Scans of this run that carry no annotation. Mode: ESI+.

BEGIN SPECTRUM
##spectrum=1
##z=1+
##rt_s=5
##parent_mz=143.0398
#m/z, int
60.9583, 0.015
60.9869, 0.023
78.9974, 0.068
84.9599, 0.494
97.0078, 0.252
102.0131, 0.080
102.9705, 0.090
118.9678, 0.017
120.0238, 1.000
120.9812, 0.018
121.0273, 0.016
143.0399, 0.018
END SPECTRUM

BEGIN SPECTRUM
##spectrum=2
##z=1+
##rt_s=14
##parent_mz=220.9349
#m/z, int
90.9768, 1.000
121.0654, 0.062
174.9850, 0.164
196.9416, 0.072
198.0010, 0.102
END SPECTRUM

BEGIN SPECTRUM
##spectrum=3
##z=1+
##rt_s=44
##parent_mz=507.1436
#m/z, int
58.0520, 0.049
101.8564, 0.060
179.0975, 0.063
260.0490, 0.293
276.0445, 0.369
304.0376, 1.000
441.3574, 0.064
END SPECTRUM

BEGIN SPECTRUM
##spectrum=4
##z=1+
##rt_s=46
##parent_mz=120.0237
#m/z, int
59.0735, 0.019
60.0768, 0.018
60.9582, 0.012
60.9870, 0.087
78.9973, 0.174
84.9599, 0.339
91.0546, 0.010
91.8756, 0.009
97.0078, 0.837
102.0130, 0.070
102.0916, 0.019
102.9704, 0.046
120.0238, 1.000
END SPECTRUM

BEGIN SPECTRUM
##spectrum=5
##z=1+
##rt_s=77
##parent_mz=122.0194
#m/z, int
56.9653, 0.014
60.9871, 0.016
71.9523, 0.012
78.9973, 0.068
79.0181, 0.015
80.9926, 0.013
82.0142, 0.010
84.9598, 0.153
88.0234, 0.012
93.0699, 0.009
97.0078, 0.226
99.0035, 0.037
100.0245, 0.049
102.9704, 0.040
104.0085, 0.018
120.0242, 0.017
122.0194, 1.000
END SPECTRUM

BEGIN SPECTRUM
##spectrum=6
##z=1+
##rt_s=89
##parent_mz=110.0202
#m/z, int
56.9927, 0.060
72.9372, 0.068
75.0410, 0.064
77.9991, 0.134
83.0155, 0.063
87.0042, 1.000
END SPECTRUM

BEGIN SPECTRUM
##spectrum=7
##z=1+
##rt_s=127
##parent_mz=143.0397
#m/z, int
60.9582, 0.025
60.9869, 0.024
78.9973, 0.064
79.0181, 0.062
84.9599, 0.253
88.0234, 0.029
97.0077, 0.249
102.0131, 0.079
102.9704, 0.045
120.0238, 1.000
120.9809, 0.012
121.0274, 0.012
143.0397, 0.016
END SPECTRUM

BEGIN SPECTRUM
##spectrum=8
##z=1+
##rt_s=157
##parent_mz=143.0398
#m/z, int
60.9582, 0.041
60.9870, 0.039
70.0128, 0.018
78.9973, 0.067
79.0181, 0.088
84.9599, 0.189
88.0233, 0.042
97.0077, 0.247
102.0131, 0.083
102.9702, 0.024
120.0238, 1.000
120.9809, 0.010
121.0273, 0.014
143.0397, 0.015
END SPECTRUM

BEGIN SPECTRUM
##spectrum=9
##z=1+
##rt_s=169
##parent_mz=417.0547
#m/z, int
56.9653, 0.086
172.1320, 0.069
193.7999, 0.051
328.9828, 0.053
351.1488, 0.053
353.0115, 0.217
371.0229, 1.000
375.7343, 0.060
394.0381, 0.214
END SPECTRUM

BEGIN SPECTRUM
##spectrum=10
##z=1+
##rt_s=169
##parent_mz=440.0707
#m/z, int
56.9654, 0.112
164.9351, 0.016
243.0328, 0.074
261.0441, 0.067
325.0016, 0.018
343.0186, 0.021
353.0116, 0.208
371.0228, 1.000
372.0246, 0.059
376.0286, 0.069
389.0332, 0.074
394.0375, 0.172
END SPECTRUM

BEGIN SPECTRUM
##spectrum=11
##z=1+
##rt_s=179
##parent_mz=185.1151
#m/z, int
60.9585, 0.018
64.8829, 0.017
83.8845, 0.021
84.9599, 1.000
97.8885, 0.021
102.9706, 0.151
120.9806, 0.036
125.9865, 0.108
143.9969, 0.215
162.0078, 0.085
185.1152, 0.670
END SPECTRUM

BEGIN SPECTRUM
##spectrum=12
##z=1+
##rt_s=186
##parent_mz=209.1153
#m/z, int
62.9476, 0.028
84.9599, 1.000
85.9633, 0.055
102.9703, 0.137
105.9407, 0.028
120.9803, 0.041
125.9863, 0.152
142.0188, 0.037
143.9969, 0.203
145.0001, 0.057
149.0602, 0.067
150.0634, 0.036
186.9655, 0.064
209.1158, 0.334
END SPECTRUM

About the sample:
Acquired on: Q Exactive
Material: Sigma chemical standard mixture
Method: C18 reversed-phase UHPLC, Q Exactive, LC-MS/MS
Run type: standard
Dataset: ONR - Primary - Standards
